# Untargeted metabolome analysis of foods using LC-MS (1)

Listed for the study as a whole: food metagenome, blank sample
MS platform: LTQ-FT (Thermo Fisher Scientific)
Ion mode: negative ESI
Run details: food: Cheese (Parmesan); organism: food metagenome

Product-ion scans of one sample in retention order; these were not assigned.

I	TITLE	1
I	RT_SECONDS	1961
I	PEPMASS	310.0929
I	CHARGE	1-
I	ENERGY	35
m/z	intensità
118.9718	16
128.0112	26
162.9645	100
180.9931	43
232.1166	2
266.1826	6
279.1945	4
292.0567	50

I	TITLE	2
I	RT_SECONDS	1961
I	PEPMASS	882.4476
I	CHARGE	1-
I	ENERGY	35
m/z	intensità
639.5420	4
719.4083	9
846.7010	3
847.5357	12
864.4402	100
865.4287	47

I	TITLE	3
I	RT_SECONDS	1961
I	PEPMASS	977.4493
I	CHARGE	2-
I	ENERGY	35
m/z	intensità
290.1198	8
673.2308	6
753.9641	7
810.0257	90
823.4318	52
832.0618	90
836.1756	12
845.0431	39
848.4175	10
858.2247	15
890.5674	40
899.4468	12
900.0748	8
933.7249	18
937.9602	10
946.4721	53
947.1768	38
955.6401	100
959.8463	19
1329.5697	7
1373.7191	14
1491.6146	7
1508.6952	8
1509.7281	8
1620.7582	15
1647.6433	21
1664.6969	63
1665.7722	28

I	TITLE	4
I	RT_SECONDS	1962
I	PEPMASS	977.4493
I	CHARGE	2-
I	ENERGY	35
m/z	intensità
290.1529	10
810.1573	66
823.2669	30
823.9222	12
832.1406	98
836.1647	6
845.1423	26
858.0609	15
881.7993	7
890.6669	43
899.3492	9
899.9836	6
908.8399	6
933.9672	5
946.7890	66
955.6826	100
956.4893	6
959.9660	19
960.6670	7
1373.6190	8
1490.7365	5
1620.6946	17
1621.6820	9
1647.6223	15
1648.6840	5
1664.6223	29
1665.7219	35
1666.7262	6

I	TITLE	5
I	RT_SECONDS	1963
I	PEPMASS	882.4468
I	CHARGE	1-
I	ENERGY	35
m/z	intensità
639.5369	4
719.4328	10
847.3581	16
864.4774	100
865.4219	51

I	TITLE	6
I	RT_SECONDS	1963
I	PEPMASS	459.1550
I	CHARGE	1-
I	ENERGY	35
m/z	intensità
199.0758	4
259.1022	4
330.1490	100
415.3645	12

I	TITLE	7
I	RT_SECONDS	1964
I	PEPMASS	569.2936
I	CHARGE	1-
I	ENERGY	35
m/z	intensità
340.2360	2
418.3675	3
436.3481	35
440.4335	4
454.3120	100
508.2711	2
533.4063	6
551.3448	92
552.3440	5

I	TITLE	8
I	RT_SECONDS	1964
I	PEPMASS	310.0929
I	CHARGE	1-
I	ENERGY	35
m/z	intensità
118.9748	14
128.0194	30
130.0863	2
162.9427	100
181.0806	47
266.2118	8
279.1790	3
292.0716	49

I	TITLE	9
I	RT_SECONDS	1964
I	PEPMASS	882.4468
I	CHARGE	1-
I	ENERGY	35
m/z	intensità
639.4984	5
719.4605	8
720.4406	3
846.5135	2
847.4681	14
848.4332	8
864.4438	96
865.4662	100
866.4565	25

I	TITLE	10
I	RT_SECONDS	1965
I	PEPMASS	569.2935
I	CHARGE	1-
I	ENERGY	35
m/z	intensità
418.4357	2
436.3475	35
440.4037	4
454.3366	100
533.3143	6
551.3434	99
552.3444	5

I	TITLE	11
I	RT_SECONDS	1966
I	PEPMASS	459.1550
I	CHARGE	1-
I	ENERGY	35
m/z	intensità
199.0905	5
259.2279	3
330.1691	100
415.3595	8

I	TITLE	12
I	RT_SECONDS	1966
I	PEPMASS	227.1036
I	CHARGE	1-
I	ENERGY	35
m/z	intensità
183.0821	100

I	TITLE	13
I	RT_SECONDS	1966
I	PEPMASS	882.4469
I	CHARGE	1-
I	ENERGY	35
m/z	intensità
639.5015	4
719.5396	9
846.3994	2
847.5186	14
864.4525	100
865.4956	49

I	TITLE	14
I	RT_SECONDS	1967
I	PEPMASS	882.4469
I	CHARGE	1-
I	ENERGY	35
m/z	intensità
639.4907	4
719.5035	8
720.4965	4
846.6978	3
847.4743	15
848.4576	8
864.4907	100
865.4658	99
866.4562	22

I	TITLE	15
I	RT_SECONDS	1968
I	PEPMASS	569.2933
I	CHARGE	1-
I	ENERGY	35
m/z	intensità
418.4989	2
436.3887	33
440.4321	5
454.3600	100
533.3137	6
551.3329	97
552.3659	5

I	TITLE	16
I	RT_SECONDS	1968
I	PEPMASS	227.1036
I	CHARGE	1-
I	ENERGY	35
m/z	intensità
183.0886	100

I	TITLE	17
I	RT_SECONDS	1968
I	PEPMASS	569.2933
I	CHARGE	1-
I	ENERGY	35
m/z	intensità
418.3199	2
436.3864	28
437.4586	9
440.3885	4
454.3882	99
455.4128	28
508.3950	3
533.2850	6
551.3812	100
552.3404	33

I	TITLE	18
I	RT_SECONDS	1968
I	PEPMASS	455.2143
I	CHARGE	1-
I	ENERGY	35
m/z	intensità
183.0622	7
227.0595	100
339.2421	2
436.3044	5
437.2909	3

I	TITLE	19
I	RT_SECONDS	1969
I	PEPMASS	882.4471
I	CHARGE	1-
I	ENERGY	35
m/z	intensità
639.4485	4
640.5781	3
719.4427	8
720.5531	3
846.6600	3
847.4824	15
848.4925	12
864.4921	96
865.4774	100
866.5562	24

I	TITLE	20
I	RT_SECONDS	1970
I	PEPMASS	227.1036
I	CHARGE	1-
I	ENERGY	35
m/z	intensità
183.0670	100

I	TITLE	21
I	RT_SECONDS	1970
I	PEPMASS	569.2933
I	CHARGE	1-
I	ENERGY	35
m/z	intensità
228.0722	2
436.3378	31
437.3821	9
440.3937	3
454.3571	98
455.3527	26
533.3539	5
551.3404	100
552.3943	31

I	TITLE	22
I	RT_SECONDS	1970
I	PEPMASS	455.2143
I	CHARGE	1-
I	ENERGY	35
m/z	intensità
183.1200	6
227.1043	100
436.2935	5

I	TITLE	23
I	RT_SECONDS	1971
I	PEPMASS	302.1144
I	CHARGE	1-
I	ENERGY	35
m/z	intensità
147.0364	4
154.0615	28
164.0818	2
165.0308	15
166.1236	7
204.1507	5
213.1098	16
222.1635	66
240.1434	69
241.1765	28
258.2388	8
266.0719	3
284.1151	100

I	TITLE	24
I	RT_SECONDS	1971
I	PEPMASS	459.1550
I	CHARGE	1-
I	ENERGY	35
m/z	intensità
199.0659	5
259.1146	4
330.1584	100
331.1586	16
415.3303	4

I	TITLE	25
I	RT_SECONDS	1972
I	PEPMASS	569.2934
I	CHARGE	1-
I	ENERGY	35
m/z	intensità
340.2515	2
436.3818	29
437.3096	7
440.4091	4
454.3533	91
455.3556	25
533.3813	5
551.3530	100
552.3010	31

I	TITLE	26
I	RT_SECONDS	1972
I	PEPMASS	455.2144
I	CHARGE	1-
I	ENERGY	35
m/z	intensità
183.1352	7
227.0749	100

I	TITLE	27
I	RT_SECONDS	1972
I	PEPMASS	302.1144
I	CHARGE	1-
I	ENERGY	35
m/z	intensità
147.0546	5
154.1053	28
164.9903	17
166.0765	9
204.1484	6
213.0921	16
222.1019	63
240.1334	70
241.0929	31
257.2360	3
258.2154	8
266.1406	2
284.0886	100

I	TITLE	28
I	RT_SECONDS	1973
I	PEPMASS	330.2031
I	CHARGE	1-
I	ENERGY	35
m/z	intensità
125.9552	6
129.9997	100
145.0722	9
147.9754	6
155.1104	3
181.0017	27
199.0513	87
214.2740	20
241.1228	4
242.2735	2
258.2461	15
268.2366	4
282.2685	2
286.2296	46
312.2783	5

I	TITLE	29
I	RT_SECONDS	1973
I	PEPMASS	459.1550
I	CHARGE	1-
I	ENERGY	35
m/z	intensità
199.0668	4
259.1536	4
330.2020	100
331.1628	15
415.3090	3

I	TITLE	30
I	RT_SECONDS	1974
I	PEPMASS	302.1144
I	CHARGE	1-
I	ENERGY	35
m/z	intensità
147.1580	3
154.0160	26
165.0343	15
166.1034	8
204.1487	4
213.1214	17
222.1236	60
240.1609	65
241.1218	26
257.1685	2
258.1893	7
266.1266	4
284.1009	100

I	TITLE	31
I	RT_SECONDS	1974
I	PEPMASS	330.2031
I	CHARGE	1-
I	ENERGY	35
m/z	intensità
125.9005	5
130.0835	100
145.0504	7
148.0016	9
155.0374	4
166.0460	2
181.0964	27
199.1283	88
241.1469	4
258.2231	15
286.2177	44
287.3068	2
312.2378	6

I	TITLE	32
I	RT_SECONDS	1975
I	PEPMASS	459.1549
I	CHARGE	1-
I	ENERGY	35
m/z	intensità
199.0748	4
259.2138	4
330.1950	100
331.2797	13
415.2618	2

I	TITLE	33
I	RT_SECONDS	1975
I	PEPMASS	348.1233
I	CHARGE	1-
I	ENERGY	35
m/z	intensità
126.9422	7
128.0110	11
148.0161	25
180.8904	3
199.0906	100
241.0635	4
259.0954	6
276.1833	3
300.1968	3
304.1487	7
318.2044	2
330.1918	2

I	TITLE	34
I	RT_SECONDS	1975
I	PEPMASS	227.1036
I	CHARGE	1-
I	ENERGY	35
m/z	intensità
183.2276	45
184.0810	100

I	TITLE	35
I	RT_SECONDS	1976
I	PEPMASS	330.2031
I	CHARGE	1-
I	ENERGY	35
m/z	intensità
126.0513	4
129.9936	100
145.1171	6
147.9768	8
155.1372	3
181.0150	27
184.0101	2
199.0928	74
214.2497	16
241.1239	4
258.2611	13
268.2220	4
286.2260	45
287.2730	2
312.2751	8

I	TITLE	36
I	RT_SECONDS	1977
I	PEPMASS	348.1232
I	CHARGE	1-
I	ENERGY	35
m/z	intensità
126.9390	6
128.0194	11
148.0194	23
181.0194	2
199.0108	100
241.1125	4
259.1341	7
276.3047	4
300.2743	3
304.1939	7
318.2910	2
330.1432	3

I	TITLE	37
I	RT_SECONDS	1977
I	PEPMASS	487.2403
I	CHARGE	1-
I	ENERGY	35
m/z	intensità
227.2024	4
241.2141	2
259.1854	100
283.0870	9
356.1941	7
358.2663	7
468.3782	12
469.2945	16

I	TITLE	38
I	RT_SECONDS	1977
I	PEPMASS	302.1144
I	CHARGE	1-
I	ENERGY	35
m/z	intensità
109.9551	2
146.9967	7
148.0703	2
154.0302	37
155.1355	11
165.0162	22
166.0022	27
167.1725	4
187.1825	3
188.1757	3
204.1162	5
205.0673	3
213.1490	15
214.1575	13
222.1381	66
223.1293	57
240.1522	58
241.1499	90
242.1819	22
259.2013	12
266.2274	2
267.2297	4
284.0854	97
285.1186	100

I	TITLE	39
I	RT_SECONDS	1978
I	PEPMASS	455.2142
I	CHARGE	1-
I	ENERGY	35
m/z	intensità
183.0982	4
227.0933	100
228.0996	17

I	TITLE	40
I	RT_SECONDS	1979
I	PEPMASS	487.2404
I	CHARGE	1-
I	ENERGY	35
m/z	intensità
227.1454	5
241.1060	3
259.1522	100
283.2073	7
340.2014	2
356.2556	7
358.2057	2
468.3373	10
469.2843	12

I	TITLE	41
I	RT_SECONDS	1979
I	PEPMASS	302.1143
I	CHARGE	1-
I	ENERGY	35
m/z	intensità
109.9484	3
137.0564	2
147.0788	6
154.0296	35
155.0385	7
165.0439	22
166.0537	19
167.0923	4
193.0835	2
204.0702	5
205.1433	3
213.1408	19
214.1847	8
222.1558	69
223.1198	41
240.1738	65
241.1282	70
242.1755	15
258.1527	9
259.0782	9
266.2604	3
267.1121	2
284.0755	100
285.1845	65

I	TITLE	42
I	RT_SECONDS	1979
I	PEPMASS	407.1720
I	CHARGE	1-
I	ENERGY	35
m/z	intensità
203.1222	100
290.2016	2
362.9917	2
389.2780	2

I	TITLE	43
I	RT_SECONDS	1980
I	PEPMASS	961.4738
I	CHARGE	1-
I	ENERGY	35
m/z	intensità
522.2939	2
943.4572	100

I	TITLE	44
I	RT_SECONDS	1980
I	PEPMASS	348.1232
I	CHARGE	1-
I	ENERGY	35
m/z	intensità
126.9753	7
128.0293	11
136.9049	2
148.0128	22
199.0598	100
241.1467	4
259.0807	7
276.1857	5
300.1903	2
304.2163	8
318.1752	3

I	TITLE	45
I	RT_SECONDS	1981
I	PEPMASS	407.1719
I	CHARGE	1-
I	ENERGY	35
m/z	intensità
203.1486	100

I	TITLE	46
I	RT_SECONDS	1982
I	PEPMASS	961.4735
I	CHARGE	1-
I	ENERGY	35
m/z	intensità
522.2631	3
943.4426	100

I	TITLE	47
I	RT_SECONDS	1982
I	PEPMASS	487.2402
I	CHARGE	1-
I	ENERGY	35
m/z	intensità
227.1357	4
241.0688	3
259.0872	100
283.2135	6
340.3434	2
356.0514	4
358.3295	4
468.4667	9
469.2893	9

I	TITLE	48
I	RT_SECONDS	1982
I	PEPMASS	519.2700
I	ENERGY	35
m/z	intensità
241.1023	16
259.1757	100
291.0901	16
314.8833	36
473.3826	3
501.0324	3

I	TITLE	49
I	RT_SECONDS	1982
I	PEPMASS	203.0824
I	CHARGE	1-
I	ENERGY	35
m/z	intensità
116.0069	29
142.0871	15
159.0215	100
173.0023	3
185.9480	10

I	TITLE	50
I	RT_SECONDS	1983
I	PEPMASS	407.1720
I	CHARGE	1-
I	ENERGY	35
m/z	intensità
159.0105	2
203.0650	100
389.2041	3

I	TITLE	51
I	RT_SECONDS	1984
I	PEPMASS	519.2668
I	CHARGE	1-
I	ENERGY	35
m/z	intensità
241.1426	8
259.1294	100
291.1625	18
293.3488	4
313.1428	2
314.0804	3
315.1573	13
